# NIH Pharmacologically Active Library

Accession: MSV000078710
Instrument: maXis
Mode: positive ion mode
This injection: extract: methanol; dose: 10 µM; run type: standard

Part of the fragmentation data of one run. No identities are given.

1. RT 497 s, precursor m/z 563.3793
563.3751 = 1000
561.4911 = 158
561.3959 = 355
559.4828 = 128
526.3020 = 142
525.3181 = 108
525.3115 = 256
523.4340 = 111
522.3144 = 158
521.6096 = 125
521.3444 = 128
507.5688 = 100
497.2850 = 117
487.7412 = 125
446.6929 = 100
368.2495 = 125
358.2017 = 128
347.1758 = 100
343.3224 = 100
338.0948 = 114
331.2208 = 164
308.1021 = 111
307.0933 = 100
292.1396 = 128
278.1961 = 117
273.1370 = 119
262.2709 = 125
228.0562 = 108
221.1335 = 111
215.1721 = 106
178.1666 = 150
170.1016 = 144
162.0637 = 161
158.9597 = 158
152.1536 = 111
105.0695 = 122

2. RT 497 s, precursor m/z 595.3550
595.3568 = 1000
593.4697 = 420
593.3384 = 220
593.2318 = 251
578.4958 = 215
578.3235 = 179
570.4531 = 174
562.5234 = 231
560.3305 = 261
555.4536 = 195
553.4213 = 190
551.7375 = 210
509.2563 = 200
481.2838 = 179
406.2002 = 210
403.2932 = 282
379.2032 = 205
362.2019 = 231
358.3562 = 318
351.2073 = 231
340.3565 = 190
333.3832 = 226
314.2143 = 185
291.0656 = 169
283.2547 = 169
256.2750 = 190
255.2310 = 200
240.9471 = 169
219.2198 = 246
217.0798 = 169
213.1508 = 272
202.9092 = 174
184.8974 = 292
164.0868 = 205
137.1290 = 256
99.1156 = 220

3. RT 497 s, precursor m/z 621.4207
621.4189 = 1000
619.4348 = 125
619.3969 = 194
619.0634 = 125
618.4647 = 163
617.4649 = 101
617.4155 = 91
581.4612 = 130
580.4649 = 113
580.4265 = 108
553.2906 = 96
545.3954 = 98
537.9495 = 108
519.3076 = 103
511.2528 = 113
456.3435 = 132
437.3493 = 94
411.2580 = 96
379.3195 = 106
359.2383 = 149
340.3553 = 108
339.7803 = 86
303.1440 = 122
269.1454 = 101
265.9583 = 117
236.1640 = 113
225.1889 = 113
212.0249 = 139
184.8916 = 91
171.0191 = 86
137.1337 = 89
129.9515 = 91
123.0795 = 98
122.0954 = 211
121.0653 = 101
107.9161 = 115

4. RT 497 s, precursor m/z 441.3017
439.3439 = 889
439.3137 = 467
439.2724 = 433
438.4100 = 467
410.2778 = 622
391.3366 = 378
385.1913 = 589
381.3029 = 378
373.2544 = 433
360.2689 = 333
352.2525 = 311
324.6541 = 556
315.1711 = 456
299.1824 = 400
297.2234 = 456
250.1501 = 356
243.1828 = 333
228.7871 = 500
200.1376 = 567
199.1393 = 433
189.0143 = 378
186.0789 = 489
186.0436 = 445
179.0736 = 411
159.1204 = 422
149.1222 = 422
139.9048 = 556
135.1149 = 567
126.1187 = 433
123.1127 = 433
121.1004 = 489
120.0797 = 400
118.1032 = 467
109.0979 = 1000
105.8626 = 478
96.0857 = 500

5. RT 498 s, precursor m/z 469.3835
469.3818 = 1000
467.4564 = 86
467.3528 = 105
467.3178 = 96
466.4368 = 86
452.2583 = 84
451.3657 = 98
438.3029 = 103
436.9040 = 89
355.0970 = 98
340.1839 = 89
312.3190 = 115
309.1580 = 86
296.2393 = 96
284.1565 = 96
277.1480 = 154
273.2620 = 100
267.1605 = 84
255.1611 = 89
244.2143 = 93
243.2883 = 117
224.0524 = 89
223.1358 = 119
217.0974 = 103
211.8104 = 119
180.8812 = 135
161.1352 = 129
159.1103 = 96
157.9626 = 89
153.9930 = 93
149.1295 = 98
147.0876 = 110
135.0025 = 91
129.9878 = 115
123.0442 = 98
104.9696 = 82

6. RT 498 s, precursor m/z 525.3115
525.3054 = 1000
523.4589 = 174
523.4023 = 245
509.4852 = 174
509.4133 = 144
482.1049 = 151
368.4481 = 151
358.2431 = 134
341.2603 = 151
338.0728 = 148
335.8406 = 131
316.2036 = 144
314.3059 = 151
311.1875 = 138
309.2560 = 144
299.1548 = 178
283.0705 = 185
274.2202 = 154
252.9025 = 161
250.1626 = 151
242.2494 = 128
241.7293 = 144
239.1524 = 134
235.9682 = 158
221.0862 = 134
218.9282 = 131
201.0791 = 134
185.8970 = 191
184.8916 = 161
178.1583 = 134
156.8389 = 151
123.0994 = 161
117.0694 = 124
108.0919 = 144
105.0613 = 161
99.0819 = 138

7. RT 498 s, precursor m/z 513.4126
513.4095 = 1000
511.8405 = 113
511.4052 = 130
511.3271 = 73
494.4716 = 70
464.4059 = 73
414.3027 = 91
408.2082 = 95
394.8247 = 73
389.7122 = 70
384.7578 = 70
349.2741 = 70
343.1823 = 83
289.7903 = 86
276.7771 = 78
250.8998 = 118
249.1029 = 83
243.9624 = 75
242.1271 = 174
235.0580 = 76
208.1678 = 78
191.1766 = 81
165.1747 = 95
146.9112 = 83
145.9998 = 75
145.1006 = 81
143.1509 = 80
137.1220 = 80
133.1014 = 135
123.0685 = 75
121.0668 = 515
116.0487 = 75
115.0411 = 76
101.0609 = 70
93.0682 = 81
83.0430 = 96

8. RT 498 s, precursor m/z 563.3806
563.3735 = 1000
561.6645 = 120
561.3776 = 422
560.4875 = 145
560.3892 = 125
546.2952 = 142
538.1295 = 131
533.3477 = 103
529.3472 = 100
525.3409 = 168
525.3032 = 122
523.4085 = 105
521.3878 = 154
521.3550 = 114
520.5555 = 100
520.3693 = 114
515.9702 = 148
498.2362 = 103
495.2509 = 137
490.5936 = 103
465.4315 = 111
388.2323 = 108
349.8286 = 103
339.2118 = 114
335.1224 = 142
328.2897 = 105
320.1442 = 117
251.3066 = 160
251.0448 = 148
240.1075 = 148
226.9574 = 202
209.1770 = 157
164.1531 = 117
158.9661 = 117
151.1585 = 148
111.1194 = 114

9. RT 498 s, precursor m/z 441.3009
439.3432 = 691
439.3029 = 818
438.4112 = 764
432.1040 = 927
428.2403 = 709
378.2078 = 673
355.1345 = 800
352.6784 = 800
351.1662 = 691
350.2866 = 727
343.1823 = 909
333.1651 = 818
291.7315 = 691
282.7993 = 872
267.1475 = 782
258.1646 = 727
254.1511 = 691
249.1375 = 818
246.2370 = 655
238.1654 = 655
237.1376 = 1000
230.1982 = 745
222.0164 = 872
202.1218 = 782
197.1333 = 927
190.0144 = 764
188.0605 = 800
185.1244 = 655
175.1464 = 727
159.0149 = 709
153.0239 = 836
151.1487 = 764
146.0179 = 745
132.0930 = 836
127.9806 = 927
105.0756 = 891

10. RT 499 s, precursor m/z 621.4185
621.4129 = 1000
619.9128 = 139
619.4130 = 233
618.7414 = 152
618.6424 = 96
618.4320 = 171
593.3432 = 107
586.2910 = 107
583.4800 = 104
583.4368 = 118
581.3858 = 112
578.4382 = 104
562.4336 = 96
561.4475 = 104
527.4532 = 112
511.2464 = 184
507.3267 = 136
495.3217 = 110
461.3058 = 112
389.3076 = 96
352.8055 = 128
341.3596 = 152
338.2009 = 99
327.2664 = 99
317.2485 = 110
311.2942 = 115
286.1865 = 107
284.7137 = 131
260.1768 = 147
239.1524 = 99
233.0758 = 144
205.0525 = 102
184.8889 = 102
178.1533 = 102
123.0817 = 115
121.0609 = 104

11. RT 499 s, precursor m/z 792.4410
789.5281 = 527
789.1815 = 403
788.5721 = 388
719.4724 = 372
691.4357 = 349
593.3372 = 442
537.3405 = 1000
512.3509 = 333
463.3413 = 512
462.4735 = 380
461.3271 = 651
453.3403 = 349
372.1139 = 349
357.0723 = 364
355.0647 = 644
341.0471 = 465
318.8813 = 411
300.0574 = 333
299.0601 = 388
286.0094 = 357
285.0395 = 349
283.0261 = 604
281.0453 = 364
267.0178 = 473
266.9972 = 706
237.0977 = 442
225.0638 = 535
225.0450 = 450
223.0649 = 690
219.1756 = 333
193.1244 = 333
164.1480 = 357
135.0302 = 388
130.1513 = 364
122.0923 = 326
121.0149 = 364

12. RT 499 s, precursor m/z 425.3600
425.3564 = 1000
423.3246 = 229
423.2140 = 182
422.3669 = 234
405.3262 = 214
388.0835 = 188
377.3105 = 167
366.2586 = 203
339.2229 = 219
322.2345 = 188
314.2566 = 193
313.1885 = 240
280.1915 = 182
279.1430 = 224
269.1617 = 224
268.1700 = 229
264.0532 = 297
256.1253 = 193
242.1194 = 177
231.1716 = 260
230.1499 = 219
228.2276 = 177
227.1734 = 208
210.1280 = 193
210.0934 = 188
191.1739 = 203
189.1293 = 234
184.8808 = 234
172.1141 = 188
165.0667 = 245
150.9800 = 219
150.1862 = 177
133.1014 = 234
132.9912 = 229
107.0866 = 214
107.0701 = 240

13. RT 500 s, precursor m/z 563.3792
563.3770 = 1000
561.4053 = 422
560.4942 = 163
560.4390 = 89
541.3802 = 112
523.3966 = 93
523.3566 = 114
521.3660 = 86
521.3209 = 96
520.8191 = 89
519.3740 = 133
436.5214 = 105
431.8311 = 96
429.2871 = 93
420.2957 = 86
405.2501 = 91
389.2370 = 93
357.2795 = 84
344.2081 = 84
321.3241 = 100
284.1599 = 103
282.2809 = 89
269.1389 = 96
229.9024 = 93
213.1305 = 98
193.9995 = 98
184.0806 = 121
169.0312 = 86
167.9875 = 84
161.1403 = 112
156.9537 = 91
147.1118 = 110
139.0774 = 93
122.0989 = 91
120.9865 = 105
109.0979 = 107

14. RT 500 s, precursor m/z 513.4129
513.4158 = 663
511.4892 = 167
511.3965 = 436
511.2959 = 149
510.5038 = 192
482.2318 = 149
384.6990 = 167
350.3080 = 177
337.1294 = 174
323.2786 = 145
318.7996 = 188
302.1780 = 149
292.1464 = 149
289.1605 = 170
287.1799 = 195
281.3220 = 184
259.2339 = 167
252.2289 = 181
243.1456 = 170
242.9315 = 184
242.1316 = 1000
233.1214 = 170
215.0525 = 206
209.1108 = 152
204.1330 = 160
200.8562 = 156
161.1352 = 174
147.1118 = 142
136.9101 = 145
136.0916 = 209
121.0663 = 940
120.9952 = 230
119.0829 = 145
106.0388 = 177
98.0938 = 202
88.9764 = 142

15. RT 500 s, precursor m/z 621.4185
621.4208 = 1000
619.7470 = 96
619.6925 = 98
619.4035 = 250
619.0436 = 157
604.5756 = 94
579.4659 = 94
574.6440 = 103
573.3708 = 117
545.8721 = 98
537.4050 = 94
512.2609 = 94
511.2567 = 101
506.3052 = 122
503.4253 = 112
482.6996 = 103
427.3677 = 122
409.1435 = 124
402.9776 = 108
399.1360 = 227
388.2129 = 115
338.3438 = 96
294.7034 = 105
267.0467 = 108
250.8810 = 96
240.1908 = 110
235.9286 = 96
225.1501 = 96
193.0913 = 101
190.1626 = 96
164.1429 = 103
147.0769 = 91
142.9747 = 124
134.0906 = 101
129.9879 = 96
127.9716 = 126

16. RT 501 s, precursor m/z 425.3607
425.3560 = 1000
423.3313 = 502
422.3357 = 143
408.2808 = 202
391.2777 = 125
386.1765 = 125
374.8751 = 150
374.4051 = 146
368.2534 = 202
364.2845 = 125
338.1315 = 122
325.1672 = 150
267.2550 = 132
261.1635 = 160
259.2468 = 125
255.1148 = 150
254.1925 = 157
252.1720 = 125
251.1487 = 157
242.1164 = 132
226.1218 = 153
224.1061 = 153
200.0250 = 164
199.9941 = 125
196.1037 = 132
196.0674 = 157
191.1795 = 143
191.0722 = 139
187.1420 = 167
174.1489 = 153
174.1226 = 171
173.1339 = 230
172.1193 = 153
144.9592 = 171
120.0448 = 164
109.1021 = 164

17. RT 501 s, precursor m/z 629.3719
629.3715 = 1000
627.6281 = 168
627.4802 = 152
627.4089 = 164
627.3682 = 188
626.6155 = 172
626.4092 = 148
612.4753 = 200
609.5776 = 172
588.4137 = 168
587.4678 = 168
584.3605 = 192
530.3554 = 172
521.3962 = 152
519.0856 = 176
518.9722 = 188
493.4236 = 156
481.4193 = 148
475.3424 = 152
461.7336 = 180
429.2955 = 152
417.3265 = 168
352.0509 = 168
338.0144 = 172
290.2751 = 180
281.0617 = 140
275.1340 = 152
272.0954 = 152
237.9905 = 180
208.0962 = 176
178.9991 = 144
165.0162 = 188
154.1142 = 192
133.1015 = 156
117.0910 = 140
107.0042 = 200

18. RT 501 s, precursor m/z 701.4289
701.4208 = 262
699.5085 = 147
699.4641 = 218
699.1453 = 147
698.4982 = 115
698.4061 = 130
686.7913 = 127
663.7462 = 118
647.3749 = 174
646.3707 = 316
645.3663 = 1000
629.3267 = 121
626.4391 = 109
597.6174 = 145
585.3953 = 150
552.3035 = 124
533.3526 = 109
460.8103 = 130
440.2261 = 109
407.4367 = 133
392.8580 = 121
357.0764 = 130
356.2721 = 109
333.2271 = 130
309.1931 = 150
300.0576 = 124
293.1714 = 145
269.0638 = 121
265.9685 = 118
243.1487 = 127
228.1456 = 121
224.1300 = 121
168.0443 = 118
158.9656 = 298
155.1834 = 147
122.0902 = 106

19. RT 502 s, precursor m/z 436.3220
436.3202 = 1000
423.3083 = 15
422.3018 = 24
421.2951 = 59
420.2871 = 142
407.2805 = 22
406.2793 = 39
405.2559 = 23
404.2594 = 16
402.0793 = 14
382.2640 = 17
381.2579 = 58
380.2592 = 168
380.1768 = 14
379.2577 = 17
378.2495 = 27
377.2642 = 15
366.2435 = 15
365.2252 = 32
364.2268 = 80
354.0404 = 16
352.2577 = 13
352.2190 = 37
351.2199 = 58
339.1681 = 12
324.1910 = 29
309.1687 = 15
304.2575 = 12
279.2961 = 14
260.2829 = 16
255.7624 = 12
247.8043 = 15
237.2941 = 16
231.2231 = 15
227.1705 = 12
137.9741 = 16

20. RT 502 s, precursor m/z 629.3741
629.3740 = 1000
627.3925 = 70
627.3636 = 93
627.2972 = 57
626.4072 = 94
626.0208 = 55
619.6283 = 55
589.4343 = 59
589.3700 = 96
573.2614 = 67
563.3642 = 86
561.8252 = 60
552.3456 = 57
538.8179 = 62
532.6404 = 68
511.4011 = 64
497.2685 = 99
447.2022 = 70
441.2874 = 57
365.2805 = 78
358.1454 = 65
335.7496 = 62
333.2053 = 59
319.1089 = 78
285.9981 = 57
281.0384 = 60
224.0585 = 57
209.1570 = 90
187.1529 = 72
182.8891 = 55
158.9397 = 90
158.0853 = 59
121.0982 = 78
103.0656 = 64
80.0756 = 55
50.9924 = 78

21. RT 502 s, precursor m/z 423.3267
423.3258 = 1000
421.2408 = 41
420.2835 = 38
414.8663 = 32
410.1973 = 29
408.2962 = 95
407.2937 = 329
399.4814 = 27
393.2749 = 86
393.2013 = 25
392.2670 = 77
391.2633 = 93
381.1826 = 26
375.2208 = 25
366.2487 = 27
365.2491 = 36
365.1996 = 27
364.2390 = 28
339.0288 = 33
337.2168 = 25
326.0040 = 27
323.2178 = 26
319.2085 = 25
305.1295 = 27
299.2789 = 28
288.0919 = 33
284.2372 = 26
277.9208 = 28
262.1357 = 27
261.1088 = 26
251.1081 = 28
202.1842 = 27
165.0725 = 29
159.1255 = 27
121.0929 = 36
96.8931 = 27

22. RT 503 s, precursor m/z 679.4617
679.4623 = 1000
677.9087 = 106
677.4417 = 107
676.9377 = 75
676.4304 = 100
663.4265 = 94
642.4457 = 100
623.3793 = 81
608.4136 = 86
607.3942 = 121
599.9796 = 109
583.3026 = 98
570.0161 = 86
553.3564 = 75
552.4954 = 79
552.3316 = 146
551.3287 = 255
521.3599 = 90
497.2507 = 77
496.2793 = 84
449.2542 = 83
445.2850 = 106
439.2097 = 272
338.3365 = 84
327.8249 = 96
294.2902 = 92
252.0235 = 79
231.1656 = 125
204.1189 = 100
175.0273 = 88
150.1326 = 92
138.0489 = 90
123.1127 = 75
95.0875 = 84
93.1278 = 73
90.9757 = 81

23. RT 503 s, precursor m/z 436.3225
436.3210 = 1000
422.2925 = 20
421.2961 = 53
420.2893 = 98
407.2796 = 14
406.2731 = 64
397.2111 = 9
382.2662 = 10
381.2615 = 45
380.3826 = 11
380.2594 = 211
378.2452 = 18
366.2302 = 9
364.2269 = 30
352.2196 = 15
351.2187 = 52
350.2084 = 15
348.1964 = 10
337.2022 = 13
324.2033 = 10

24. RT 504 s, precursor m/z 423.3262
423.3241 = 1000
409.3002 = 38
408.2998 = 125
407.2917 = 385
394.2825 = 41
393.2763 = 123
392.2693 = 28
391.2674 = 88
377.3106 = 27
377.2392 = 35
366.7998 = 27
366.2566 = 37
365.2409 = 39
352.2576 = 31
352.2302 = 28
351.2243 = 47
350.2097 = 27
349.2446 = 32
339.2279 = 43
338.2341 = 27
317.1955 = 28
290.8926 = 29
290.3023 = 29
273.2589 = 27
268.1017 = 33
266.8810 = 38
251.1270 = 28
243.7637 = 27
227.8280 = 33
202.9235 = 28
187.1311 = 27
176.9706 = 28
166.0738 = 31
146.9829 = 31
135.1113 = 29
105.0748 = 26

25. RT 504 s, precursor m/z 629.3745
629.3703 = 1000
627.6602 = 44
627.4006 = 40
627.2664 = 38
626.4119 = 41
626.3760 = 33
613.4461 = 35
606.6868 = 42
596.4164 = 44
591.3624 = 31
589.4331 = 33
585.4725 = 43
585.4388 = 32
583.3603 = 31
573.3329 = 32
558.9089 = 38
507.6902 = 31
496.2475 = 35
494.3481 = 36
425.1413 = 30
389.2112 = 34
361.3806 = 31
360.0425 = 43
338.9372 = 36
317.2062 = 31
282.0469 = 37
279.2130 = 31
267.0078 = 37
260.8902 = 31
259.0194 = 31
235.1315 = 33
196.9994 = 36
186.0871 = 41
171.1103 = 30
135.0812 = 35
109.0314 = 36

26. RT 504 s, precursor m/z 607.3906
605.4380 = 660
605.4039 = 325
604.4130 = 243
598.5472 = 189
598.2843 = 204
566.4421 = 199
552.3569 = 267
551.3192 = 437
532.3604 = 286
520.4242 = 204
518.2653 = 243
496.2559 = 359
495.2679 = 1000
489.3031 = 223
439.2078 = 646
383.1387 = 602
374.1895 = 243
344.2937 = 223
327.0746 = 752
307.0970 = 194
285.0125 = 199
271.0557 = 301
264.8819 = 204
255.2248 = 219
251.0450 = 238
243.0991 = 233
221.0833 = 248
205.0469 = 219
197.9699 = 243
190.1654 = 184
189.1294 = 214
164.1404 = 194
150.0473 = 204
142.9391 = 199
117.0996 = 272
101.0590 = 194

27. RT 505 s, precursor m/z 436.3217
436.3195 = 1000
434.3559 = 111
434.2792 = 69
433.3133 = 78
422.3713 = 80
421.2918 = 180
420.2907 = 141
416.1768 = 89
407.2923 = 72
407.2602 = 91
397.2127 = 74
392.2548 = 95
382.2577 = 72
381.2621 = 102
380.2557 = 321
378.2428 = 74
378.1037 = 82
365.2197 = 72
364.2202 = 80
363.8707 = 82
351.2173 = 96
337.2130 = 72
304.2264 = 106
263.0905 = 82
255.0723 = 85
226.0142 = 83
224.7801 = 74
185.8890 = 82
184.8891 = 67
177.1640 = 72
171.1130 = 80
149.1345 = 67
132.9890 = 72
122.0990 = 104
101.9634 = 67
95.0662 = 83

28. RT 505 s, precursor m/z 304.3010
304.3035 = 686
287.1741 = 179
287.1269 = 321
286.2339 = 224
272.1152 = 346
262.1165 = 256
258.1329 = 115
247.1125 = 173
246.1217 = 205
220.0872 = 218
215.2511 = 135
214.1692 = 250
213.8460 = 128
213.2469 = 282
213.0406 = 103
212.2364 = 1000
204.1701 = 154
199.1254 = 256
182.0343 = 256
179.8817 = 295
173.1235 = 308
167.1168 = 205
165.0725 = 359
159.0979 = 314
149.1175 = 269
148.0718 = 289
144.0783 = 276
133.0740 = 372
132.0794 = 282
125.0460 = 353
92.0553 = 365
91.0549 = 269
64.9015 = 263
45.0280 = 135

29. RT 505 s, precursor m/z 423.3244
421.3392 = 307
408.2858 = 423
407.2830 = 1000
393.2628 = 394
392.2752 = 336
380.2895 = 358
376.2445 = 329
376.1673 = 314
375.2568 = 299
367.2602 = 292
366.2351 = 299
353.1797 = 394
352.2270 = 496
351.2179 = 285
350.8496 = 372
350.2087 = 343
337.1844 = 329
324.1884 = 314
323.1607 = 329
321.1317 = 314
318.2777 = 285
317.1609 = 314
310.1843 = 350
303.8724 = 409
295.1924 = 423
272.2039 = 336
232.1957 = 307
228.1436 = 321
184.8837 = 402
169.9746 = 394
167.9928 = 307
156.0997 = 358
128.1046 = 329
123.0289 = 358
107.9700 = 431
106.0737 = 358

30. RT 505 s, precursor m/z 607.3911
605.4771 = 424
605.4265 = 295
605.3882 = 276
568.4683 = 233
566.4249 = 224
563.4447 = 200
551.3156 = 548
537.3269 = 281
505.5311 = 243
496.2664 = 362
495.2646 = 976
490.9776 = 276
477.2147 = 205
450.2167 = 195
440.2094 = 419
439.2062 = 1000
384.1543 = 205
383.1385 = 743
337.9377 = 214
328.0869 = 414
327.0766 = 371
303.2794 = 209
299.0553 = 248
295.1855 = 209
291.2391 = 295
261.0542 = 238
251.0491 = 209
244.8401 = 205
232.1654 = 262
225.0547 = 291
221.0923 = 219
218.9726 = 195
214.1197 = 200
187.1475 = 200
122.0968 = 205
108.0817 = 209

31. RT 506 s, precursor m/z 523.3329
521.4769 = 754
521.2977 = 580
520.8376 = 681
520.4652 = 580
520.4107 = 565
507.2554 = 594
506.4847 = 1000
504.2343 = 522
502.2430 = 565
497.4107 = 522
481.3530 = 507
477.4278 = 565
439.3665 = 638
436.2473 = 550
406.2680 = 493
334.2380 = 464
311.2440 = 695
299.3582 = 580
295.0453 = 550
239.9844 = 710
229.1367 = 507
226.1638 = 623
224.9711 = 623
221.1337 = 681
215.0935 = 609
187.0767 = 754
184.8809 = 536
177.1083 = 507
173.1314 = 580
170.0498 = 638
159.1183 = 522
151.9697 = 522
148.0646 = 493
142.9796 = 638
137.1362 = 840
97.1009 = 464

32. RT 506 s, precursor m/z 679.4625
679.4549 = 1000
677.9359 = 160
677.7927 = 208
677.4499 = 261
676.4716 = 141
675.4475 = 129
618.7469 = 141
600.0383 = 173
551.3337 = 186
507.3137 = 126
496.3194 = 151
496.2678 = 201
495.2896 = 126
495.2582 = 251
483.2773 = 138
460.3407 = 145
439.2147 = 296
429.1514 = 173
383.1349 = 154
357.2798 = 126
344.3087 = 138
327.0759 = 154
311.2861 = 170
307.1159 = 129
272.0890 = 126
252.0520 = 132
235.0918 = 145
215.9701 = 148
200.1044 = 176
183.0642 = 154
177.1481 = 129
147.1167 = 173
132.1023 = 138
129.9879 = 151
123.1260 = 214
83.0213 = 198

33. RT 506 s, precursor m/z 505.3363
505.3303 = 1000
503.4262 = 234
503.3800 = 152
502.4181 = 148
502.3869 = 230
502.3486 = 160
485.4017 = 145
485.3490 = 148
477.4191 = 156
473.1322 = 195
465.3028 = 164
463.3133 = 156
444.3239 = 141
421.2186 = 145
390.2314 = 137
365.2387 = 145
356.9225 = 145
345.2985 = 145
331.3225 = 172
316.8377 = 160
297.2339 = 211
278.0967 = 172
254.1513 = 184
220.9414 = 176
201.1922 = 172
200.1462 = 184
197.9700 = 188
196.1707 = 219
186.1360 = 137
175.1485 = 188
165.0904 = 133
145.1007 = 230
135.1130 = 184
122.0924 = 164
110.1378 = 164
109.0979 = 168

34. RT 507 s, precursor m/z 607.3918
605.4166 = 327
605.4079 = 812
603.4214 = 297
551.3336 = 400
542.6500 = 297
498.2899 = 394
497.2806 = 448
497.2491 = 267
496.2701 = 303
495.2614 = 1000
440.2387 = 297
440.2079 = 643
439.2027 = 964
436.2098 = 267
408.9286 = 333
384.1521 = 358
383.1359 = 315
344.2986 = 418
335.8299 = 309
333.1617 = 267
328.0800 = 352
327.0728 = 885
285.0052 = 582
282.0603 = 260
281.2386 = 303
281.0418 = 285
266.9981 = 285
255.2312 = 339
221.0715 = 279
197.0161 = 285
191.0667 = 376
158.0978 = 249
157.1009 = 267
120.0536 = 273
119.0113 = 255
98.9829 = 249

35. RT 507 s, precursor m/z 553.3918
553.3918 = 1000
551.6393 = 299
551.4189 = 264
551.3649 = 350
550.6291 = 175
550.4033 = 118
550.3557 = 121
546.9378 = 140
537.4237 = 121
534.4886 = 124
533.1321 = 124
526.3434 = 153
517.4319 = 153
511.3696 = 134
503.3362 = 146
473.3053 = 140
451.3956 = 124
411.3349 = 127
383.4436 = 134
383.3657 = 134
380.4059 = 134
377.1290 = 127
327.0650 = 150
309.1976 = 134
299.3513 = 127
290.8451 = 127
273.0023 = 134
261.2085 = 156
217.2002 = 159
187.0740 = 131
174.9088 = 178
165.0904 = 124
122.1012 = 150
117.9670 = 210
106.0839 = 162
90.9748 = 143

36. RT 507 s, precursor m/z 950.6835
949.1148 = 135
948.6121 = 149
947.0864 = 152
920.1288 = 145
808.0518 = 135
781.5241 = 149
778.6835 = 170
686.4056 = 145
616.9313 = 138
583.3362 = 177
505.2133 = 135
450.3476 = 156
445.3397 = 152
441.3167 = 142
421.2838 = 142
379.7462 = 159
354.9403 = 138
346.7867 = 166
346.3102 = 135
345.3354 = 135
345.2957 = 180
344.2920 = 1000
342.2761 = 131
342.1546 = 135
341.8638 = 218
341.3047 = 156
334.9660 = 145
320.8499 = 138
320.0697 = 159
297.2373 = 135
260.9358 = 152
239.0910 = 142
226.9546 = 152
222.0669 = 159
166.1251 = 170
117.0888 = 173

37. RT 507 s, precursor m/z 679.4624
679.4598 = 1000
677.7874 = 155
677.4847 = 363
677.4467 = 265
673.5607 = 116
664.4798 = 116
650.1111 = 152
639.6994 = 113
632.4061 = 131
591.4544 = 119
552.3526 = 134
551.3873 = 137
539.3309 = 116
505.2983 = 119
496.3370 = 131
495.2671 = 131
441.2094 = 125
440.2113 = 152
439.2454 = 149
439.2047 = 229
399.1355 = 122
361.1763 = 125
353.1049 = 122
327.1874 = 247
303.9348 = 128
274.1413 = 152
271.1442 = 119
267.0143 = 122
201.1498 = 116
200.9494 = 134
199.1647 = 116
175.0852 = 146
133.1038 = 134
123.0928 = 152
122.0944 = 253
113.0644 = 113

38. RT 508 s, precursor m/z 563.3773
563.3766 = 1000
561.4139 = 366
561.3875 = 204
560.3867 = 242
560.3727 = 124
560.3541 = 131
527.4398 = 156
506.2890 = 268
505.2832 = 204
502.3632 = 150
450.2272 = 306
449.2148 = 430
415.3367 = 137
393.3631 = 131
393.1626 = 608
385.1013 = 121
349.1479 = 159
338.0950 = 131
326.3131 = 156
317.1601 = 143
311.1596 = 150
293.1271 = 134
270.3091 = 159
262.1035 = 137
261.0799 = 121
243.0619 = 271
210.1916 = 137
203.1759 = 121
189.1595 = 137
179.1510 = 140
172.1115 = 159
161.1201 = 121
137.0592 = 131
121.1026 = 127
117.0673 = 169
101.0210 = 178

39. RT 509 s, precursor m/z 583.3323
583.3334 = 1000
581.6022 = 253
581.5145 = 268
581.4362 = 197
581.3823 = 282
581.2799 = 178
580.5427 = 211
580.3357 = 211
570.4534 = 188
540.3202 = 333
539.3909 = 178
539.3198 = 286
536.3399 = 207
535.5244 = 183
505.4728 = 188
498.2791 = 343
497.2729 = 578
494.4366 = 216
468.4810 = 207
467.1208 = 174
466.3425 = 244
451.3871 = 221
432.2284 = 207
400.7992 = 197
383.9777 = 178
337.1332 = 211
315.3514 = 178
269.2271 = 193
256.2369 = 193
249.1565 = 188
243.1146 = 183
222.1470 = 207
201.0764 = 329
187.0712 = 221
151.1488 = 178
119.0655 = 282

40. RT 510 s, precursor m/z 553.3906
553.3940 = 985
551.5040 = 406
551.4175 = 572
551.3497 = 970
550.6238 = 1000
536.4828 = 301
510.3691 = 301
504.2787 = 316
498.1121 = 301
485.9497 = 301
415.2961 = 391
329.1451 = 286
312.2981 = 308
299.3444 = 466
296.3047 = 278
287.0054 = 308
286.2203 = 316
286.1429 = 293
271.2556 = 338
271.1802 = 354
249.2068 = 293
244.1678 = 316
232.1046 = 278
219.0343 = 278
217.0887 = 308
196.1232 = 429
192.1439 = 338
191.1712 = 338
186.0871 = 406
184.8890 = 316
175.1405 = 286
173.0763 = 278
149.1320 = 301
123.1193 = 271
121.1048 = 466
113.9104 = 338
